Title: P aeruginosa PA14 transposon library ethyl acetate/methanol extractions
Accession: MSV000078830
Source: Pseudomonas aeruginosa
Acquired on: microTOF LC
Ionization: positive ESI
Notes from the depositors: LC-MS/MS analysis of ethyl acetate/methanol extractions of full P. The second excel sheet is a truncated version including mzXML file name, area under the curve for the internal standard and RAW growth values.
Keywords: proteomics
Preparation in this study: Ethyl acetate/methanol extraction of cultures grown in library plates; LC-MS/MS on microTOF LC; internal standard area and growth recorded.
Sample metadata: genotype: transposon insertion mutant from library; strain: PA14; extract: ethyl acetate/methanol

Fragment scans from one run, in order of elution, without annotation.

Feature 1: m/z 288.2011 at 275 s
'159.069': 100
'175.063': 43
'186.088': 30
'162.054': 28
'172.077': 25
'286.181': 19
'188.071': 11
'158.061': 10
'160.072': 9
'147.069': 7
'146.062': 6
'173.081': 6
'176.068': 6
'189.076': 6
'144.046': 5
'270.185': 5
'214.122': 4
'187.092': 4
'202.085': 4
'130.064': 4
'200.105': 4
'242.157': 3
'228.138': 3
'120.047': 2

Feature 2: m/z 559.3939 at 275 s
'272.200': 100
'288.195': 94
'270.189': 46
'273.198': 37
'271.192': 23
'374.848': 12
'298.211': 10
'159.066': 9
'302.220': 8
'289.199': 8
'317.171': 8
'172.071': 7
'286.183': 7
'503.203': 6
'485.153': 6
'478.103': 5
'199.901': 5

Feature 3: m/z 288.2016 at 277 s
'288.198': 100
'159.068': 35
'175.064': 25
'186.088': 14
'162.056': 11
'286.182': 10
'188.070': 7
'172.075': 7
'160.073': 4
'158.060': 3
'147.067': 3
'176.067': 3
'146.061': 3
'144.045': 3
'173.079': 3
'270.187': 2
'200.105': 2
'214.119': 2
'130.067': 1
'202.085': 1
'187.092': 1
'174.056': 1
'189.076': 1
'184.075': 1
'228.140': 1

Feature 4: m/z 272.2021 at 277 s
'272.199': 100
'159.068': 31
'270.184': 28
'184.076': 17
'185.081': 12
'175.061': 11
'172.077': 11
'186.078': 7
'173.080': 6
'160.074': 5
'147.070': 4
'146.060': 4
'174.090': 3
'168.083': 3
'188.068': 3
'157.079': 2
'198.094': 2
'218.171': 2
'144.083': 2
'183.073': 2
'246.177': 2
'145.072': 1
'187.071': 1
'131.071': 1
'202.092': 1
'189.076': 1
'156.082': 1
'130.073': 1
'176.061': 1
'192.067': 1
'201.114': 1
'254.161': 1
'170.095': 1
'212.076': 1
'200.112': 1
'214.113': 1

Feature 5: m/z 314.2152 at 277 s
'314.211': 100
'184.076': 48
'159.071': 44
'185.082': 32
'172.075': 27
'175.062': 24
'225.041': 24
'183.070': 21
'207.031': 21
'158.056': 19
'312.192': 19
'160.076': 18
'281.053': 18
'188.070': 17
'198.087': 15
'146.061': 14
'200.109': 14
'208.036': 13
'132.045': 12
'174.057': 12
'296.206': 12
'196.074': 11
'171.194': 10
'224.104': 10
'176.069': 9
'177.039': 8
'209.088': 8
'226.128': 8
'210.087': 8
'273.201': 8
'162.058': 8
'226.043': 7
'231.056': 7
'248.975': 7
'178.050': 6
'189.080': 6

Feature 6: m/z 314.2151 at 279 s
'314.212': 100
'159.069': 67
'172.075': 30
'162.056': 27
'184.075': 25
'158.060': 21
'186.089': 18
'174.055': 18
'175.062': 16
'188.074': 14
'296.208': 14
'230.118': 13
'312.191': 12
'176.065': 10
'198.095': 10
'211.093': 9
'185.084': 9
'173.079': 8
'225.101': 8
'196.075': 8
'197.082': 7
'224.107': 6
'238.118': 6
'183.069': 6
'160.080': 6
'202.096': 6
'232.035': 6
'212.104': 6
'130.074': 5
'147.059': 5
'95.089': 5
'170.054': 5
'177.073': 4
'217.879': 4
'286.174': 4
'227.110': 4

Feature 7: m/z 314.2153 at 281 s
'314.213': 100
'159.067': 65
'172.077': 33
'184.075': 20
'188.073': 16
'162.057': 16
'158.062': 15
'175.064': 13
'296.202': 13
'186.092': 12
'160.074': 11
'146.059': 9
'173.079': 9
'202.087': 7
'174.054': 7
'312.193': 6
'212.104': 6
'198.091': 5
'199.095': 5
'216.103': 5
'183.072': 4
'196.077': 4
'214.125': 4
'130.064': 4
'176.068': 4
'189.070': 4
'91.056': 3
'187.092': 3
'211.099': 3
'145.049': 3
'185.090': 3
'210.090': 3
'224.104': 3
'132.047': 3
'225.047': 2
'226.119': 2

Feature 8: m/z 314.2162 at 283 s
'159.068': 100
'172.075': 52
'158.063': 44
'184.075': 32
'175.060': 31
'198.091': 24
'186.089': 22
'188.071': 21
'162.055': 19
'160.077': 18
'146.059': 15
'173.080': 15
'176.067': 14
'174.056': 13
'196.079': 13
'202.083': 13
'183.068': 13
'296.196': 12
'312.198': 11
'230.115': 11
'212.102': 10
'197.073': 9
'200.103': 9
'210.089': 8
'226.117': 8
'216.101': 7
'297.202': 7
'130.066': 7
'199.096': 7
'142.063': 6
'240.142': 5
'117.056': 5
'185.083': 5
'116.044': 5
'237.111': 4
'224.113': 4

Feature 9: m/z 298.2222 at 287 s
'298.218': 100
'159.069': 37
'172.076': 31
'173.082': 9
'160.074': 5
'296.202': 4
'186.089': 4
'158.061': 4
'184.076': 3
'185.084': 3
'198.092': 3
'199.098': 2
'210.092': 1
'200.104': 1
'175.067': 1
'145.051': 1
'174.075': 1
'183.069': 1
'196.074': 1
'212.112': 1
'214.126': 1

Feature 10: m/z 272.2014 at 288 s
'272.201': 100
'270.181': 50
'184.076': 50
'159.071': 27
'175.066': 19
'168.081': 15
'185.080': 13
'112.110': 11
'172.076': 11
'183.059': 9
'130.073': 9
'200.072': 9
'146.063': 8
'198.085': 8
'158.055': 8
'270.322': 7
'173.072': 7
'188.060': 7
'212.066': 7
'147.066': 6
'186.051': 5

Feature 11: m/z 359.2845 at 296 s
'153.127': 100
'135.117': 34
'111.113': 17
'73.032': 14
'154.130': 12
'93.074': 12
'69.073': 12
'107.088': 10
'109.101': 7
'123.012': 6
'112.090': 6
'169.099': 6
'95.089': 5
'136.117': 5

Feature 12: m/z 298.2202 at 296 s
'298.218': 100
'184.076': 48
'159.068': 35
'185.083': 23
'172.076': 18
'296.203': 17
'186.092': 13
'173.082': 8
'210.094': 8
'168.083': 6
'212.104': 5
'211.097': 5
'158.061': 4
'160.076': 4
'200.109': 4
'170.062': 4
'196.075': 3
'289.016': 3
'146.064': 3
'145.053': 3
'181.090': 2
'132.044': 2
'180.080': 2
'237.151': 2
'256.177': 2
'183.060': 2
'257.208': 2
'169.091': 2
'226.112': 2
'198.093': 2
'240.144': 2
'295.215': 2
'242.153': 2
'156.082': 2

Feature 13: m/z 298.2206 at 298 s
'298.219': 100
'184.076': 34
'159.069': 26
'185.083': 24
'172.077': 17
'186.091': 7
'296.202': 7
'173.079': 5
'160.073': 5
'183.069': 4
'168.080': 4
'211.094': 4
'210.086': 3
'158.061': 3
'198.089': 3
'196.086': 2
'145.051': 1
'167.066': 1
'177.047': 1
'130.062': 1
'174.093': 1
'212.096': 1
'146.060': 1
'187.092': 1
'214.123': 1
'257.740': 1
'291.361': 1
'103.055': 1
'224.101': 1
'226.122': 1
'68.049': 1
'147.044': 1
'197.798': 1
'199.099': 1
'175.060': 1
'182.104': 1

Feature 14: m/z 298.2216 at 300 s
'298.218': 100
'184.076': 39
'159.069': 34
'185.083': 24
'172.076': 20
'186.089': 12
'198.095': 7
'168.081': 6
'199.098': 4
'173.081': 3
'160.076': 2
'296.200': 2
'210.096': 2
'158.057': 2
'130.063': 2
'170.059': 2
'169.086': 1
'214.124': 1
'188.095': 1

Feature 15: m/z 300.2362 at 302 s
'300.233': 100
'298.217': 47
'159.068': 32
'184.076': 25
'172.076': 23
'185.082': 18
'160.072': 5
'186.089': 5
'173.081': 5
'168.081': 3
'198.090': 2
'199.100': 2
'158.064': 1

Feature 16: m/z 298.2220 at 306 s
'298.219': 100
'184.076': 42
'159.069': 25
'185.084': 22
'172.076': 21
'186.091': 7
'168.081': 6
'198.088': 5
'160.073': 5
'173.086': 4
'199.096': 2
'183.067': 2
'228.136': 2
'200.108': 1
'214.125': 1
'158.060': 1
'240.140': 1

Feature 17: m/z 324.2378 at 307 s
'324.233': 100
'198.093': 40
'172.072': 36
'159.067': 20
'173.084': 19
'185.090': 13
'184.074': 12
'199.100': 11
'208.112': 10
'147.020': 9
'183.066': 9
'160.071': 9
'256.166': 8
'191.035': 8
'216.095': 8
'120.054': 7
'186.090': 7
'238.123': 6
'146.025': 6
'161.094': 6
'281.053': 6
'182.052': 6
'154.066': 5
'156.086': 4
'171.098': 4

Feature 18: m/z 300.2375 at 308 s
'300.234': 100
'298.218': 33
'159.069': 28
'184.077': 16
'172.076': 15
'185.084': 10
'186.090': 6
'160.075': 3
'198.092': 3
'173.081': 3
'168.084': 1
'214.119': 1
'187.089': 1
'130.067': 1

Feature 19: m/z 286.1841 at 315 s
'286.181': 100
'186.054': 94
'175.063': 44
'147.066': 17
'187.056': 14
'188.072': 11
'214.087': 10
'146.065': 9
'184.076': 7
'176.070': 5
'189.076': 5
'200.067': 5
'135.056': 3
'201.077': 3
'194.060': 3
'174.050': 3
'202.115': 3
'270.186': 3
'127.031': 3
'170.060': 3
'119.071': 3
'129.072': 3
'182.060': 3
'132.087': 3
'183.059': 3
'227.167': 3
'159.070': 2
'203.086': 2
'212.846': 2
'185.074': 2
'199.100': 2
'215.096': 2
'240.173': 2
'155.072': 2
'161.047': 2
'172.070': 2

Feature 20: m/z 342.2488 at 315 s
'159.069': 100
'340.231': 66
'176.067': 50
'173.075': 48
'324.234': 38
'158.065': 34
'172.075': 31
'212.108': 30
'202.084': 27
'147.066': 24
'220.171': 23
'175.060': 22
'201.083': 21
'257.136': 21
'240.232': 20
'95.045': 19
'286.183': 19
'200.110': 19
'252.132': 19
'240.133': 18
'282.186': 18
'310.228': 18
'161.082': 17
'188.069': 16
'266.157': 16
'95.089': 15
'214.132': 15
'222.228': 15
'156.082': 14
'198.092': 14
'223.093': 14
'168.081': 13
'224.108': 13
'184.083': 13
'325.235': 13
'238.128': 11

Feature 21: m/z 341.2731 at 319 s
'159.068': 100
'324.229': 62
'292.069': 54
'173.078': 47
'158.062': 35
'200.105': 34
'172.068': 30
'198.093': 28
'144.045': 27
'169.116': 27
'325.236': 27
'163.062': 26
'130.066': 25
'186.033': 25
'185.078': 24
'188.068': 24
'174.054': 22
'240.226': 22
'205.016': 20
'184.082': 19
'202.097': 19
'201.111': 18
'156.042': 17
'187.100': 17
'199.099': 17
'214.085': 17
'107.047': 16
'176.082': 16
'160.081': 15
'196.081': 15
'237.102': 14

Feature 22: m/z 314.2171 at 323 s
'175.063': 100
'314.215': 89
'186.057': 64
'188.069': 35
'146.056': 32
'312.219': 26
'189.076': 18
'172.066': 17
'174.086': 17
'118.072': 12
'199.071': 12
'201.074': 12
'228.139': 11
'169.074': 11
'185.083': 11
'296.332': 11
'147.073': 11
'170.070': 10
'160.064': 9
'161.041': 8
'90.043': 8
'132.043': 7

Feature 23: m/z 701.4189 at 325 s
'701.416': 100
'409.291': 66
'315.104': 63
'503.246': 37
'555.356': 30
'333.121': 15
'410.301': 13
'531.284': 10
'316.116': 10
'556.351': 10
'211.130': 9
'239.170': 8
'362.233': 6
'385.223': 6
'504.248': 6
'275.101': 6
'585.978': 6
'430.212': 5
'693.575': 5
'485.223': 5
'95.052': 5
'532.273': 5
'407.265': 5
'221.032': 5
'307.149': 4
'317.114': 4
'334.112': 4
'391.087': 4
'399.209': 4
'411.295': 4
'203.095': 4
'286.162': 4
'357.180': 4
'537.217': 4
'557.345': 4
'698.452': 4

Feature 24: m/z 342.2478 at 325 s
'342.246': 100
'172.074': 21
'324.230': 16
'175.064': 14
'159.064': 13
'199.091': 9
'230.107': 9
'184.078': 9
'186.090': 9
'254.150': 9
'160.078': 9
'229.147': 9
'183.063': 8
'329.248': 8
'185.118': 8
'241.251': 7
'281.299': 7
'188.074': 6
'200.063': 6
'198.085': 6
'202.088': 6
'158.063': 6
'189.111': 6
'340.259': 6
'144.052': 5
'287.198': 5
'162.054': 5
'238.123': 5
'325.210': 4

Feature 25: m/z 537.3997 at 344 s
'537.394': 100
'153.126': 87
'181.160': 49
'164.156': 40
'163.150': 37
'199.169': 31
'182.161': 26
'154.131': 26
'283.265': 24
'340.318': 23
'497.268': 16
'83.048': 13
'96.092': 13
'126.099': 13
'155.136': 13
'198.094': 12
'251.040': 12
'368.153': 12
'136.117': 12
'448.798': 11
'97.098': 10
'135.118': 10
'200.181': 10
'93.074': 10
'107.086': 9
'165.160': 9
'367.212': 9
'334.298': 9
'172.129': 9
'355.149': 9
'124.124': 8
'399.209': 8
'441.215': 8
'360.198': 7
'102.074': 7
'171.127': 7

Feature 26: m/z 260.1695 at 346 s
'260.167': 100
'175.062': 62
'147.068': 27
'258.153': 12
'186.060': 12
'146.064': 12
'176.052': 10
'188.076': 10
'189.082': 9
'130.066': 9
'230.146': 7
'168.189': 6
'187.066': 6
'148.073': 5

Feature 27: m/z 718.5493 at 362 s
'577.521': 100
'578.524': 40
'239.235': 17
'97.102': 12
'265.255': 12
'579.534': 11
'282.278': 11
'340.292': 9
'308.304': 9
'95.083': 8
'575.502': 7
'339.289': 6
'123.118': 6
'149.130': 6
'702.333': 5
'179.188': 5
'314.137': 5
'81.074': 5
'313.274': 5
'309.300': 5
'401.786': 5
'706.545': 5
'111.080': 4
'163.152': 4
'169.157': 4
'107.086': 4
'153.134': 4
'199.046': 4
'198.049': 4
'227.120': 4
'266.258': 4
'121.111': 3
'247.242': 3
'211.130': 3
'216.067': 3
'410.301': 3

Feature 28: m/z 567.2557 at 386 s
'294.063': 100
'368.354': 34
'567.257': 25
'311.296': 21
'396.298': 14
'286.184': 13
'258.180': 11
'312.072': 11
'266.064': 11
'296.069': 11
'265.067': 10
'299.236': 10
'328.324': 10
'193.164': 9
'123.118': 9
'267.073': 9
'295.082': 9
'249.045': 9
'284.300': 9
'324.064': 9
'313.301': 8
'369.365': 7
'548.384': 7
'564.362': 5

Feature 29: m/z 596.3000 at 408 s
'596.294': 100
'102.093': 8
'338.201': 8
'240.133': 7
'270.196': 7
'441.200': 7
'183.094': 6
'497.272': 6
'251.151': 6
'365.223': 5

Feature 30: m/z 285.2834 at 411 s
'186.057': 100
'188.070': 72
'175.069': 46
'146.060': 24
'176.072': 21
'187.056': 18
'202.087': 14
'283.226': 13
'200.094': 12
'133.056': 11
'147.066': 11
'174.053': 10
'214.141': 10
'98.975': 9
'105.038': 8
'172.096': 8
'162.062': 8
'159.066': 7
'266.178': 7
'95.089': 7
'189.076': 7

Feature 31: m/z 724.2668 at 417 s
'683.231': 100
'685.231': 30
'684.237': 30
'667.205': 14
'669.195': 9
'359.047': 8
'686.234': 7
'721.358': 6
'668.201': 6
'241.200': 5
'415.107': 5
'627.157': 4
'685.444': 4
'579.510': 3
'361.037': 3
'670.189': 3
'549.197': 3
'377.048': 3
'417.112': 3
'400.190': 3
'399.068': 3
'651.171': 3
'722.351': 3
'433.124': 3
'493.155': 3
'279.111': 2
'333.122': 2
'512.165': 2
'335.025': 2
'390.986': 2
'333.031': 2
'481.084': 2
'278.920': 2
'365.114': 2
'397.092': 2
'687.208': 2

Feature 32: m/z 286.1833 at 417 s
'286.181': 100
'186.056': 69
'202.087': 30
'175.064': 25
'188.078': 16
'176.067': 12
'172.081': 11
'200.075': 10
'174.060': 9
'147.064': 8
'159.074': 7
'187.056': 7
'134.058': 6
'184.079': 5
'194.069': 5
'196.072': 5
'199.064': 5
'244.130': 5
'284.300': 5
'214.088': 4
'228.106': 4
'146.079': 4
'162.054': 4

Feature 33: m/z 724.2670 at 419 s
'683.233': 100
'684.235': 33
'685.229': 28
'399.079': 10
'669.199': 9
'686.241': 8
'667.196': 8
'415.110': 7
'668.213': 7
'627.160': 7
'549.221': 6
'359.045': 6
'361.048': 5
'670.208': 4
'279.117': 3
'721.356': 3
'228.948': 3
'722.362': 3
'381.060': 3
'579.528': 3
'573.103': 3
'236.944': 3
'611.147': 2
'333.022': 2
'319.137': 2
'498.054': 2
'434.111': 2
'253.114': 2
'581.511': 2
'185.135': 2
'400.061': 2

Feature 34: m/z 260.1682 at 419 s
'260.168': 100
'175.062': 57
'188.071': 25
'147.068': 22
'146.055': 12
'176.062': 11
'159.066': 9
'167.074': 7
'189.105': 7
'136.824': 6
'186.059': 6
'232.112': 6
'246.126': 6
'118.065': 5
'230.164': 5
'129.057': 5
'174.049': 5
'196.089': 4
'258.159': 4
'155.056': 4

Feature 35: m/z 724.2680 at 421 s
'683.232': 100
'685.228': 44
'684.236': 28
'668.187': 13
'361.046': 10
'686.237': 10
'627.182': 10
'685.440': 9
'359.045': 9
'399.084': 8
'722.334': 7
'333.037': 7
'667.201': 6
'435.118': 6
'415.098': 6
'621.541': 6
'578.544': 5
'271.193': 5
'493.153': 5
'670.192': 5
'686.449': 5
'107.952': 5
'342.234': 5
'314.272': 5
'669.214': 5
'225.088': 4
'295.009': 4
'319.146': 4
'312.241': 4
'386.099': 4
'349.051': 4
'226.956': 4
'266.261': 4
'281.106': 4
'304.307': 4
'366.260': 4

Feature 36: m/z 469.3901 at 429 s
'469.390': 100
'172.116': 12
'116.049': 5
'467.359': 3
'258.038': 3
'315.110': 3
'392.325': 2
'279.912': 2
'173.086': 2
'430.333': 2
'260.192': 2
'328.325': 2

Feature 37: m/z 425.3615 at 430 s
'425.361': 100
'298.345': 11
'186.004': 9
'423.367': 8
'215.141': 7
'272.234': 6
'174.134': 6

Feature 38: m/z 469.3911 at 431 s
'469.384': 100
'172.114': 16
'268.022': 5
'128.147': 4
'437.342': 4
'466.318': 4
'283.205': 4
'116.052': 4
'139.093': 4
'431.311': 4
'369.353': 4
'193.182': 4
'208.070': 3
'451.301': 3
'449.420': 3
'406.322': 3

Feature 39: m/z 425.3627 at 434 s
'423.325': 100
'407.295': 14
'365.237': 9
'288.193': 6
'185.109': 6
'408.276': 5
'422.285': 5
'392.299': 5
'173.135': 4
'393.272': 4
'414.339': 4
'351.231': 4
'316.173': 4
'391.252': 4
'186.091': 4
'409.321': 4

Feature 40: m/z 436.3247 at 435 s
'436.319': 100
'380.257': 11
'420.287': 5
'364.220': 4
'382.261': 3
'381.255': 3
'434.227': 3
'215.262': 3
'425.768': 2
'433.357': 2
'434.440': 2
'137.123': 2
'349.214': 2
'272.117': 2
'185.048': 1
'262.169': 1
'421.300': 1
'406.274': 1
